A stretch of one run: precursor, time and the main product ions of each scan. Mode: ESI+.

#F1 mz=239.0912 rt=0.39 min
| mz | Rel. Int. |
| ---: | ---: |
| 96.921 | 100 |
| 98.919 | 85 |
| 138.937 | 45 |
| 239.094 | 29 |
| 140.936 | 17 |
| 112.895 | 14 |
| 179.070 | 10 |
| 163.070 | 10 |
| 193.080 | 9 |
| 121.064 | 6 |
| 105.031 | 4 |
| 80.949 | 3 |
| 156.878 | 3 |
| 91.054 | 2 |
| 181.034 | 2 |
| 148.939 | 2 |
| 147.081 | 2 |

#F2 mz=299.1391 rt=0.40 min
| mz | Rel. Int. |
| ---: | ---: |
| 135.002 | 100 |
| 299.137 | 82 |
| 186.999 | 12 |
| 225.101 | 11 |
| 130.938 | 10 |
| 135.079 | 10 |
| 147.064 | 9 |
| 239.115 | 9 |
| 271.144 | 9 |
| 212.135 | 8 |
| 116.889 | 8 |
| 201.069 | 8 |
| 104.994 | 7 |
| 225.138 | 7 |
| 258.953 | 7 |
| 201.933 | 7 |
| 166.949 | 6 |
| 107.084 | 6 |
| 200.068 | 6 |
| 217.081 | 6 |
| 224.093 | 5 |
| 114.891 | 5 |

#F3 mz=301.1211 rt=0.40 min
| mz | Rel. Int. |
| ---: | ---: |
| 136.940 | 100 |
| 218.943 | 30 |
| 202.969 | 6 |
| 120.965 | 4 |
| 241.008 | 1 |

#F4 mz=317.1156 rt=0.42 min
| mz | Rel. Int. |
| ---: | ---: |
| 136.940 | 100 |
| 218.943 | 37 |
| 234.917 | 17 |
| 317.115 | 3 |

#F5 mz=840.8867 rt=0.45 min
| mz | Rel. Int. |
| ---: | ---: |
| 840.888 | 100 |
| 562.930 | 47 |
| 480.927 | 46 |
| 660.908 | 41 |
| 316.920 | 39 |
| 300.946 | 37 |
| 578.903 | 35 |
| 742.912 | 34 |
| 464.952 | 22 |
| 398.923 | 18 |
| 496.900 | 18 |
| 218.942 | 15 |
| 644.932 | 12 |
| 676.882 | 11 |
| 382.950 | 9 |
| 136.939 | 9 |
| 234.917 | 8 |
| 758.883 | 6 |
| 546.955 | 6 |
| 284.972 | 6 |
| 414.897 | 5 |
| 594.878 | 4 |

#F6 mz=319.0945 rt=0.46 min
| mz | Rel. Int. |
| ---: | ---: |
| 319.093 | 100 |
| 138.938 | 48 |
| 136.939 | 28 |
| 220.940 | 23 |
| 236.915 | 12 |
| 218.942 | 11 |
| 274.905 | 7 |
| 94.930 | 4 |
| 160.898 | 2 |
| 176.873 | 2 |
| 120.966 | 2 |
| 176.929 | 1 |
| 236.885 | 1 |
| 237.085 | 1 |
| 237.097 | 1 |

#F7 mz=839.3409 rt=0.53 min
| mz | Rel. Int. |
| ---: | ---: |
| 453.167 | 100 |
| 425.135 | 32 |
| 839.338 | 10 |

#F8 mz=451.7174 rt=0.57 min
| mz | Rel. Int. |
| ---: | ---: |
| 417.303 | 100 |
| 331.130 | 51 |
| 391.325 | 46 |
| 434.149 | 44 |
| 433.329 | 44 |
| 392.034 | 42 |
| 165.040 | 18 |
| 405.340 | 14 |
| 392.046 | 14 |
| 387.331 | 14 |
| 155.069 | 9 |

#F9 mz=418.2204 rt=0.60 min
| mz | Rel. Int. |
| ---: | ---: |
| 418.220 | 100 |
| 119.085 | 95 |
| 120.088 | 74 |
| 121.092 | 25 |
| 135.080 | 4 |
| 122.096 | 4 |
| 133.063 | 3 |
| 117.069 | 3 |
| 118.073 | 3 |
| 91.054 | 2 |
| 136.083 | 2 |
| 108.088 | 1 |
| 107.085 | 1 |
| 401.210 | 1 |
| 115.054 | 1 |
| 279.118 | 1 |
| 336.909 | 1 |

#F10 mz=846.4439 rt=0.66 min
| mz | Rel. Int. |
| ---: | ---: |
| 415.211 | 100 |
| 432.238 | 46 |
| 846.443 | 17 |
| 119.085 | 15 |
| 281.138 | 8 |
| 135.080 | 4 |
| 295.117 | 2 |
| 397.201 | 2 |

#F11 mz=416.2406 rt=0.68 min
| mz | Rel. Int. |
| ---: | ---: |
| 119.085 | 100 |
| 120.089 | 70 |
| 135.080 | 5 |
| 136.083 | 3 |
| 133.064 | 3 |
| 117.070 | 2 |
| 91.055 | 2 |
| 134.068 | 2 |
| 296.121 | 2 |
| 118.073 | 2 |
| 282.142 | 1 |
| 398.205 | 1 |
| 115.054 | 1 |
| 107.086 | 1 |

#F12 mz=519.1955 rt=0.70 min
| mz | Rel. Int. |
| ---: | ---: |
| 437.194 | 100 |
| 519.194 | 13 |
| 459.176 | 5 |

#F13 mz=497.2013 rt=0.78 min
| mz | Rel. Int. |
| ---: | ---: |
| 437.192 | 100 |
| 497.199 | 74 |
| 229.055 | 20 |
| 363.129 | 19 |
| 439.201 | 6 |
| 155.017 | 3 |
| 143.018 | 3 |
| 479.162 | 1 |
| 119.084 | 1 |
| 139.023 | 1 |
| 185.028 | 1 |

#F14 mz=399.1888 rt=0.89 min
| mz | Rel. Int. |
| ---: | ---: |
| 343.130 | 100 |
| 399.193 | 67 |
| 119.085 | 23 |
| 287.066 | 20 |
| 338.966 | 12 |
| 227.046 | 12 |
| 235.147 | 6 |
| 283.108 | 5 |
| 83.050 | 5 |
| 256.963 | 5 |
| 317.113 | 4 |
| 175.014 | 4 |
| 299.165 | 3 |
| 120.089 | 2 |
| 257.057 | 2 |
| 199.070 | 2 |
| 133.064 | 2 |
| 356.975 | 2 |
| 147.079 | 2 |
| 274.973 | 1 |
| 180.977 | 1 |
| 220.122 | 1 |

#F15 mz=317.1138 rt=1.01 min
| mz | Rel. Int. |
| ---: | ---: |
| 317.115 | 100 |
| 300.261 | 46 |
| 282.251 | 43 |
| 256.962 | 26 |
| 246.230 | 8 |
| 274.973 | 7 |
| 299.257 | 5 |
| 109.100 | 4 |
| 120.086 | 4 |
| 240.199 | 4 |
| 98.976 | 3 |
| 57.077 | 3 |
| 193.157 | 3 |
| 196.953 | 3 |
| 264.240 | 3 |
| 179.139 | 2 |
| 281.247 | 2 |
| 281.261 | 2 |
| 124.121 | 2 |
| 128.113 | 2 |
| 81.072 | 2 |
| 95.087 | 2 |

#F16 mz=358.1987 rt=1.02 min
| mz | Rel. Int. |
| ---: | ---: |
| 341.092 | 100 |
| 358.201 | 87 |
| 256.962 | 58 |
| 313.143 | 42 |
| 149.022 | 22 |
| 91.055 | 21 |
| 274.975 | 21 |
| 341.268 | 17 |
| 205.084 | 15 |
| 341.232 | 14 |
| 309.207 | 11 |
| 281.211 | 8 |
| 281.245 | 8 |
| 247.050 | 8 |
| 341.306 | 8 |
| 214.955 | 7 |
| 263.237 | 6 |
| 249.215 | 5 |
| 273.224 | 4 |
| 152.061 | 4 |
| 229.051 | 4 |
| 88.074 | 4 |

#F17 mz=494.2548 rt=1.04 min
| mz | Rel. Int. |
| ---: | ---: |
| 184.072 | 100 |
| 494.251 | 12 |
| 476.311 | 6 |
| 124.999 | 3 |
| 86.096 | 3 |
| 311.255 | 1 |
| 104.107 | 1 |
| 413.354 | 1 |
| 88.112 | 1 |
| 364.176 | 1 |

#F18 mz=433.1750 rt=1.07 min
| mz | Rel. Int. |
| ---: | ---: |
| 416.215 | 100 |
| 119.085 | 73 |
| 120.088 | 31 |
| 135.079 | 22 |
| 392.167 | 17 |
| 433.180 | 17 |
| 351.098 | 16 |
| 136.083 | 14 |
| 415.364 | 14 |
| 282.139 | 7 |
| 281.141 | 5 |
| 129.054 | 4 |
| 416.315 | 3 |
| 415.321 | 3 |
| 147.063 | 3 |
| 107.085 | 3 |
| 134.067 | 3 |
| 240.939 | 2 |
| 351.218 | 2 |
| 336.112 | 2 |
| 133.065 | 2 |
| 69.035 | 2 |

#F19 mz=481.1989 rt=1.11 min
| mz | Rel. Int. |
| ---: | ---: |
| 481.198 | 100 |
| 420.972 | 8 |
| 425.113 | 5 |
| 421.190 | 4 |
| 421.218 | 4 |
| 421.244 | 3 |
| 464.229 | 2 |
| 446.322 | 2 |
| 195.042 | 2 |
| 338.965 | 2 |
| 463.337 | 2 |
| 421.145 | 2 |
| 421.159 | 2 |
| 463.377 | 2 |
| 463.177 | 2 |
| 445.376 | 2 |
| 251.166 | 1 |
| 133.065 | 1 |
| 398.922 | 1 |
| 301.176 | 1 |
| 180.977 | 1 |
| 403.315 | 1 |

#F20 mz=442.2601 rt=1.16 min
| mz | Rel. Int. |
| ---: | ---: |
| 397.198 | 100 |
| 263.127 | 52 |
| 119.083 | 22 |
| 88.112 | 9 |
| 425.323 | 9 |
| 135.079 | 7 |
| 133.062 | 7 |
| 406.341 | 6 |
| 388.324 | 5 |
| 425.290 | 4 |
| 407.277 | 4 |
| 149.094 | 3 |
| 135.000 | 3 |
| 113.058 | 3 |
| 157.105 | 2 |
| 69.033 | 2 |
| 83.052 | 2 |
| 207.101 | 2 |
| 239.143 | 2 |
| 100.111 | 2 |
| 74.099 | 2 |
| 397.232 | 1 |

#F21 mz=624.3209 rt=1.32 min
| mz | Rel. Int. |
| ---: | ---: |
| 542.321 | 100 |
| 624.320 | 97 |
| 483.248 | 45 |
| 461.203 | 32 |
| 564.303 | 16 |
| 503.190 | 15 |
| 104.107 | 9 |
| 564.239 | 6 |
| 566.321 | 5 |
| 262.081 | 5 |
| 521.213 | 4 |
| 337.274 | 3 |
| 146.981 | 3 |
| 507.251 | 3 |
| 203.008 | 1 |
| 507.261 | 1 |
| 105.109 | 1 |
| 228.974 | 1 |
| 594.286 | 1 |

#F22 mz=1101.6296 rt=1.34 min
| mz | Rel. Int. |
| ---: | ---: |
| 1101.631 | 100 |
| 582.296 | 16 |
| 558.295 | 15 |
| 523.223 | 3 |
| 1085.659 | 2 |
| 499.223 | 2 |
| 542.323 | 1 |
| 566.321 | 1 |
| 483.249 | 1 |
| 623.432 | 1 |

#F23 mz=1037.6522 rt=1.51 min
| mz | Rel. Int. |
| ---: | ---: |
| 1037.657 | 100 |
| 518.321 | 11 |
| 542.321 | 10 |
| 483.248 | 2 |
| 459.248 | 1 |

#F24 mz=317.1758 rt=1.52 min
| mz | Rel. Int. |
| ---: | ---: |
| 317.178 | 100 |
| 256.962 | 21 |
| 274.970 | 4 |
| 172.944 | 3 |
| 295.192 | 3 |
| 154.941 | 2 |
| 98.974 | 1 |
| 69.069 | 1 |

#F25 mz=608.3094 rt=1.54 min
| mz | Rel. Int. |
| ---: | ---: |
| 608.315 | 100 |
| 549.239 | 25 |
| 184.072 | 15 |
| 573.456 | 6 |
| 534.301 | 6 |
| 104.107 | 6 |
| 591.462 | 6 |
| 445.222 | 3 |
| 555.438 | 2 |
| 437.191 | 2 |
| 548.262 | 1 |
| 86.098 | 1 |
| 59.061 | 1 |

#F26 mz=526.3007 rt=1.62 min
| mz | Rel. Int. |
| ---: | ---: |
| 526.304 | 100 |
| 104.106 | 29 |
| 518.323 | 16 |
| 203.007 | 16 |
| 262.078 | 11 |
| 478.260 | 11 |
| 478.325 | 9 |
| 483.244 | 8 |
| 497.270 | 8 |
| 475.219 | 7 |
| 184.078 | 6 |
| 509.405 | 6 |
| 162.944 | 5 |
| 398.186 | 5 |
| 467.273 | 5 |
| 459.246 | 4 |
| 419.183 | 4 |
| 86.098 | 3 |
| 238.873 | 3 |
| 496.336 | 3 |
| 206.054 | 3 |
| 420.190 | 3 |

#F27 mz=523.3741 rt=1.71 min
| mz | Rel. Int. |
| ---: | ---: |
| 184.072 | 100 |
| 185.075 | 27 |
| 505.348 | 19 |
| 104.107 | 8 |
| 124.999 | 4 |
| 86.097 | 2 |
| 340.292 | 2 |
| 105.110 | 2 |
| 521.682 | 2 |
| 258.109 | 1 |

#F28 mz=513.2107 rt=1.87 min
| mz | Rel. Int. |
| ---: | ---: |
| 457.151 | 100 |
| 513.213 | 30 |
| 250.982 | 4 |
| 184.072 | 3 |
| 495.350 | 2 |
| 186.078 | 2 |
| 393.176 | 1 |
| 496.387 | 1 |

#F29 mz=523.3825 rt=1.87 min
| mz | Rel. Int. |
| ---: | ---: |
| 184.073 | 100 |
| 505.347 | 46 |
| 185.076 | 29 |
| 104.108 | 23 |
| 124.999 | 7 |
| 105.111 | 6 |
| 340.293 | 5 |
| 86.097 | 4 |
| 521.681 | 3 |
| 446.275 | 2 |
| 258.109 | 2 |
| 166.062 | 2 |
| 339.289 | 2 |
| 60.083 | 1 |
| 259.113 | 1 |

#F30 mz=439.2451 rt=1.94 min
| mz | Rel. Int. |
| ---: | ---: |
| 319.194 | 100 |
| 337.205 | 27 |
| 439.248 | 26 |
| 379.216 | 11 |
| 135.079 | 4 |
| 207.100 | 3 |
| 263.129 | 3 |
| 379.249 | 3 |
| 133.065 | 2 |
| 422.355 | 2 |
| 159.116 | 2 |
| 305.173 | 1 |
| 161.132 | 1 |
| 267.287 | 1 |
| 119.086 | 1 |
| 421.369 | 1 |

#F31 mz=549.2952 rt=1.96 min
| mz | Rel. Int. |
| ---: | ---: |
| 490.242 | 100 |
| 184.073 | 41 |
| 531.367 | 28 |
| 104.107 | 21 |
| 532.281 | 18 |
| 489.236 | 17 |
| 119.085 | 13 |
| 59.062 | 9 |
| 437.194 | 7 |
| 185.075 | 6 |
| 105.110 | 6 |
| 472.286 | 6 |
| 86.100 | 4 |
| 489.326 | 4 |
| 120.088 | 3 |

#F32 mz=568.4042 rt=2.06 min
| mz | Rel. Int. |
| ---: | ---: |
| 510.354 | 100 |
| 184.072 | 19 |
| 568.410 | 12 |
| 492.343 | 7 |
| 104.107 | 4 |
| 509.264 | 4 |
| 515.439 | 2 |
| 509.191 | 1 |
| 86.098 | 1 |
| 511.214 | 1 |
| 508.709 | 1 |

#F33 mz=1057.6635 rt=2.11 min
| mz | Rel. Int. |
| ---: | ---: |
| 1057.662 | 100 |
| 548.311 | 27 |
| 569.231 | 11 |
| 532.334 | 4 |
| 489.240 | 3 |
| 1041.691 | 2 |
| 510.350 | 2 |
| 533.339 | 1 |
| 570.241 | 1 |
| 1054.245 | 1 |
| 104.107 | 1 |
| 473.271 | 1 |
| 553.250 | 1 |
| 555.275 | 1 |
| 531.279 | 1 |

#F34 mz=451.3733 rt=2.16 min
| mz | Rel. Int. |
| ---: | ---: |
| 434.156 | 100 |
| 378.094 | 25 |
| 322.031 | 9 |
| 415.358 | 8 |
| 451.380 | 6 |
| 377.088 | 6 |
| 433.366 | 6 |
| 321.028 | 5 |
| 272.207 | 5 |
| 244.997 | 4 |
| 216.143 | 3 |
| 397.344 | 3 |
| 160.084 | 2 |
| 336.181 | 2 |
| 223.050 | 2 |
| 224.054 | 2 |
| 433.147 | 2 |
| 280.114 | 2 |
| 147.117 | 2 |
| 265.211 | 1 |
| 244.178 | 1 |
| 242.067 | 1 |

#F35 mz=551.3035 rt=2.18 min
| mz | Rel. Int. |
| ---: | ---: |
| 534.283 | 100 |
| 491.221 | 38 |
| 119.085 | 25 |
| 295.194 | 25 |
| 378.095 | 17 |
| 379.096 | 16 |
| 120.089 | 13 |
| 490.218 | 12 |
| 400.210 | 11 |
| 377.094 | 10 |
| 313.201 | 9 |
| 435.161 | 8 |
| 322.033 | 8 |
| 133.063 | 7 |
| 264.132 | 6 |
| 533.278 | 6 |
| 533.459 | 6 |
| 434.158 | 5 |
| 491.306 | 5 |
| 263.124 | 5 |
| 235.145 | 5 |
| 121.091 | 4 |

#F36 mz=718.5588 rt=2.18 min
| mz | Rel. Int. |
| ---: | ---: |
| 718.556 | 100 |
| 505.314 | 12 |
| 504.313 | 9 |
| 133.084 | 5 |
| 503.307 | 3 |
| 89.060 | 2 |
| 184.072 | 2 |
| 177.109 | 2 |
| 658.407 | 1 |
| 658.454 | 1 |
| 90.064 | 1 |
| 134.091 | 1 |
| 131.070 | 1 |
| 266.175 | 1 |
| 178.113 | 1 |
| 656.433 | 1 |
| 179.121 | 1 |
| 87.046 | 1 |
| 265.163 | 1 |

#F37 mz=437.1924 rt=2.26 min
| mz | Rel. Int. |
| ---: | ---: |
| 437.194 | 100 |
| 377.197 | 57 |
| 295.194 | 18 |
| 395.206 | 14 |
| 313.204 | 9 |
| 336.222 | 4 |
| 419.352 | 3 |
| 395.240 | 2 |
| 377.129 | 2 |
| 377.235 | 2 |
| 355.249 | 2 |
| 396.234 | 2 |
| 401.337 | 2 |
| 391.361 | 2 |
| 261.047 | 1 |
| 331.217 | 1 |
| 395.137 | 1 |
| 354.232 | 1 |
| 396.280 | 1 |
| 355.282 | 1 |
| 217.053 | 1 |
| 419.332 | 1 |

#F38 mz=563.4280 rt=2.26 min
| mz | Rel. Int. |
| ---: | ---: |
| 563.428 | 100 |
| 504.257 | 63 |
| 162.954 | 11 |
| 503.250 | 11 |
| 339.250 | 10 |
| 283.185 | 9 |
| 342.312 | 4 |
| 561.545 | 3 |
| 301.209 | 3 |
| 545.423 | 3 |
| 561.514 | 2 |
| 86.097 | 2 |

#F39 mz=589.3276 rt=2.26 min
| mz | Rel. Int. |
| ---: | ---: |
| 589.326 | 100 |
| 59.062 | 21 |
| 587.529 | 2 |
| 531.272 | 1 |

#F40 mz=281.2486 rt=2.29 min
| mz | Rel. Int. |
| ---: | ---: |
| 151.028 | 100 |
| 150.025 | 72 |
| 149.022 | 43 |
| 207.091 | 25 |
| 263.238 | 11 |
| 100.980 | 7 |
| 184.077 | 6 |
| 206.088 | 6 |
| 123.037 | 6 |
| 121.027 | 5 |
| 189.159 | 5 |
| 245.227 | 5 |
| 69.072 | 5 |
| 107.087 | 4 |
| 105.078 | 4 |
| 81.069 | 4 |
| 205.085 | 4 |
| 240.096 | 3 |
| 133.100 | 3 |
| 151.150 | 3 |
| 67.057 | 2 |
| 55.055 | 2 |

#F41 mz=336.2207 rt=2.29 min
| mz | Rel. Int. |
| ---: | ---: |
| 295.194 | 100 |
| 313.204 | 50 |
| 331.217 | 11 |
| 336.222 | 11 |
| 151.092 | 4 |
| 301.289 | 3 |
| 149.024 | 2 |
| 95.083 | 2 |

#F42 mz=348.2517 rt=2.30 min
| mz | Rel. Int. |
| ---: | ---: |
| 348.249 | 100 |
| 235.147 | 12 |
| 220.126 | 7 |
| 252.995 | 6 |
| 331.146 | 5 |
| 85.071 | 4 |
| 313.271 | 3 |
| 331.002 | 2 |
| 105.072 | 2 |

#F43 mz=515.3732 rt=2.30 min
| mz | Rel. Int. |
| ---: | ---: |
| 515.370 | 100 |
| 265.176 | 31 |
| 273.182 | 17 |
| 247.165 | 16 |
| 291.192 | 5 |
| 295.223 | 5 |
| 411.171 | 4 |
| 455.181 | 4 |
| 479.409 | 2 |
| 100.111 | 2 |
| 237.167 | 1 |
| 498.424 | 1 |
| 453.174 | 1 |
| 413.259 | 1 |
| 473.181 | 1 |
| 462.400 | 1 |
| 438.393 | 1 |
| 272.313 | 1 |

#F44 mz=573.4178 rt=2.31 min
| mz | Rel. Int. |
| ---: | ---: |
| 573.416 | 100 |
| 453.183 | 27 |
| 471.190 | 13 |
| 513.318 | 6 |
| 555.444 | 5 |
| 514.309 | 3 |
| 553.255 | 2 |
| 513.115 | 2 |
| 279.055 | 2 |
| 261.044 | 1 |
| 235.060 | 1 |
| 537.421 | 1 |
| 531.330 | 1 |
| 519.420 | 1 |
| 513.335 | 1 |
| 217.051 | 1 |
| 163.113 | 1 |

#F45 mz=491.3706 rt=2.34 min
| mz | Rel. Int. |
| ---: | ---: |
| 491.367 | 100 |
| 379.163 | 22 |
| 239.161 | 19 |
| 323.105 | 17 |
| 435.230 | 13 |
| 267.046 | 13 |
| 431.352 | 10 |
| 323.030 | 6 |
| 121.066 | 5 |
| 211.131 | 5 |
| 149.095 | 3 |
| 431.307 | 2 |
| 413.340 | 2 |
| 298.256 | 2 |
| 100.113 | 1 |

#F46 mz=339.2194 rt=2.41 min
| mz | Rel. Int. |
| ---: | ---: |
| 321.210 | 100 |
| 339.219 | 34 |
| 279.235 | 16 |
| 81.073 | 7 |
| 131.092 | 7 |
| 307.265 | 7 |
| 121.100 | 6 |
| 185.015 | 5 |
| 297.239 | 4 |
| 274.976 | 4 |
| 184.072 | 2 |

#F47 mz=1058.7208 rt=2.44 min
| mz | Rel. Int. |
| ---: | ---: |
| 1058.723 | 100 |
| 1047.737 | 11 |
| 524.371 | 4 |
| 1048.741 | 4 |
| 546.351 | 2 |
| 1055.326 | 1 |
| 797.029 | 1 |
| 547.354 | 1 |
| 1055.798 | 1 |
| 797.535 | 1 |
| 844.575 | 1 |
| 104.108 | 1 |
| 525.383 | 1 |
| 562.313 | 1 |
| 966.594 | 1 |
| 538.389 | 1 |

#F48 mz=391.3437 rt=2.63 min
| mz | Rel. Int. |
| ---: | ---: |
| 149.022 | 100 |
| 195.121 | 84 |
| 89.060 | 25 |
| 133.085 | 19 |
| 167.032 | 12 |
| 251.050 | 8 |
| 237.164 | 6 |
| 177.112 | 5 |
| 279.158 | 4 |
| 151.094 | 3 |
| 309.212 | 2 |
| 277.211 | 2 |
| 95.085 | 2 |
| 109.102 | 2 |
| 98.975 | 2 |
| 159.119 | 2 |
| 57.071 | 2 |
| 137.130 | 1 |
| 279.230 | 1 |
| 263.277 | 1 |
| 81.065 | 1 |

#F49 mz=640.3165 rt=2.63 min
| mz | Rel. Int. |
| ---: | ---: |
| 640.314 | 100 |
| 584.251 | 43 |
| 583.247 | 15 |
| 528.187 | 10 |
| 527.186 | 6 |
| 339.028 | 3 |
| 395.090 | 3 |
| 471.121 | 2 |
| 526.181 | 2 |
| 396.093 | 2 |
| 338.026 | 2 |
| 394.089 | 1 |
| 472.123 | 1 |
| 337.021 | 1 |
| 340.030 | 1 |
| 622.339 | 1 |
| 623.308 | 1 |
| 582.246 | 1 |
| 470.120 | 1 |
| 638.240 | 1 |

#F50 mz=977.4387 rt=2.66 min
| mz | Rel. Int. |
| ---: | ---: |
| 659.287 | 100 |
| 977.437 | 69 |
| 660.290 | 18 |
| 659.787 | 3 |

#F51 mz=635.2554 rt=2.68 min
| mz | Rel. Int. |
| ---: | ---: |
| 553.264 | 100 |
| 373.233 | 68 |
| 581.242 | 67 |
| 355.218 | 65 |
| 617.482 | 37 |
| 523.165 | 34 |
| 618.420 | 28 |
| 579.143 | 27 |
| 617.419 | 18 |
| 617.447 | 18 |
| 525.187 | 17 |
| 83.048 | 15 |
| 184.071 | 15 |
| 163.015 | 14 |
| 249.028 | 12 |
| 553.230 | 9 |

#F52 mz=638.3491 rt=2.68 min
| mz | Rel. Int. |
| ---: | ---: |
| 582.246 | 100 |
| 526.184 | 36 |
| 581.243 | 26 |
| 525.181 | 15 |
| 337.024 | 11 |
| 393.086 | 10 |
| 394.091 | 9 |
| 470.122 | 7 |
| 338.028 | 6 |
| 469.118 | 4 |
| 636.255 | 3 |
| 239.047 | 2 |
| 147.117 | 1 |

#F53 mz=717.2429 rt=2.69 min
| mz | Rel. Int. |
| ---: | ---: |
| 659.285 | 100 |
| 717.245 | 62 |
| 582.250 | 10 |
| 526.184 | 8 |
| 337.026 | 4 |
| 393.087 | 3 |
| 470.122 | 3 |
| 525.185 | 2 |
| 338.028 | 2 |
| 394.090 | 2 |
| 657.276 | 2 |
| 581.245 | 2 |
| 469.119 | 1 |
| 687.799 | 1 |
| 696.317 | 1 |

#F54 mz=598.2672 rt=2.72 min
| mz | Rel. Int. |
| ---: | ---: |
| 581.242 | 100 |
| 525.181 | 40 |
| 598.267 | 14 |
| 469.119 | 7 |
| 580.506 | 4 |
| 337.025 | 3 |
| 393.089 | 2 |
| 371.225 | 2 |
| 562.490 | 2 |
| 538.284 | 2 |
| 539.311 | 2 |
| 404.361 | 2 |
| 579.379 | 1 |
| 413.054 | 1 |

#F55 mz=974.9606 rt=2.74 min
| mz | Rel. Int. |
| ---: | ---: |
| 637.305 | 100 |
| 659.287 | 76 |
| 974.959 | 51 |
| 638.311 | 16 |
| 654.329 | 14 |
| 660.290 | 14 |
| 581.242 | 13 |
| 582.247 | 11 |
| 526.185 | 5 |
| 525.176 | 4 |
| 966.946 | 3 |
| 966.443 | 3 |
| 655.333 | 3 |
| 337.025 | 1 |
| 656.810 | 1 |
| 394.088 | 1 |

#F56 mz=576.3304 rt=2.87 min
| mz | Rel. Int. |
| ---: | ---: |
| 531.273 | 100 |
| 576.334 | 72 |
| 119.085 | 45 |
| 263.127 | 17 |
| 397.200 | 13 |
| 133.064 | 9 |
| 411.182 | 9 |
| 558.460 | 8 |
| 517.270 | 7 |
| 307.114 | 6 |
| 235.146 | 5 |
| 184.072 | 3 |
| 558.387 | 3 |
| 261.113 | 3 |
| 520.298 | 2 |
| 404.360 | 2 |
| 243.098 | 2 |
| 135.079 | 1 |
| 559.471 | 1 |
| 199.111 | 1 |

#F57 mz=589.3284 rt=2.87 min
| mz | Rel. Int. |
| ---: | ---: |
| 589.326 | 100 |
| 59.062 | 34 |
| 263.121 | 1 |
| 528.204 | 1 |
| 119.086 | 1 |
| 571.470 | 1 |

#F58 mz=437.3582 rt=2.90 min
| mz | Rel. Int. |
| ---: | ---: |
| 437.361 | 100 |
| 377.128 | 40 |
| 395.138 | 12 |
| 419.376 | 12 |
| 279.055 | 11 |
| 419.351 | 10 |
| 261.042 | 7 |
| 256.966 | 6 |
| 223.117 | 6 |
| 217.054 | 5 |
| 402.334 | 5 |
| 235.064 | 5 |
| 253.076 | 5 |
| 377.197 | 4 |
| 293.212 | 4 |
| 274.970 | 4 |
| 149.023 | 4 |
| 210.185 | 4 |
| 401.340 | 4 |
| 303.122 | 3 |
| 392.287 | 3 |
| 385.310 | 3 |

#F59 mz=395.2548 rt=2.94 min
| mz | Rel. Int. |
| ---: | ---: |
| 395.255 | 100 |
| 335.224 | 12 |
| 321.212 | 6 |
| 377.347 | 3 |
| 195.127 | 3 |
| 334.861 | 3 |
| 196.127 | 2 |
| 353.943 | 2 |
| 133.088 | 2 |
| 378.330 | 1 |
| 93.068 | 1 |
| 353.220 | 1 |
| 85.101 | 1 |
| 334.952 | 1 |

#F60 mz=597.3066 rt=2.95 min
| mz | Rel. Int. |
| ---: | ---: |
| 597.307 | 100 |
| 59.063 | 15 |
| 579.494 | 9 |
| 562.494 | 7 |
| 455.135 | 6 |
| 281.246 | 5 |
| 561.485 | 5 |
| 579.430 | 4 |
| 537.277 | 4 |
| 317.267 | 4 |
| 263.244 | 2 |
| 299.258 | 2 |
| 595.392 | 2 |
| 580.506 | 2 |
| 319.224 | 1 |
| 555.290 | 1 |
| 403.210 | 1 |
| 269.138 | 1 |

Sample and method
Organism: Homo sapiens
Preparation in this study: Serum lipid extraction.
Material: serum
Clinical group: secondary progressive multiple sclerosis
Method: LC-QTOF positive mode
Title: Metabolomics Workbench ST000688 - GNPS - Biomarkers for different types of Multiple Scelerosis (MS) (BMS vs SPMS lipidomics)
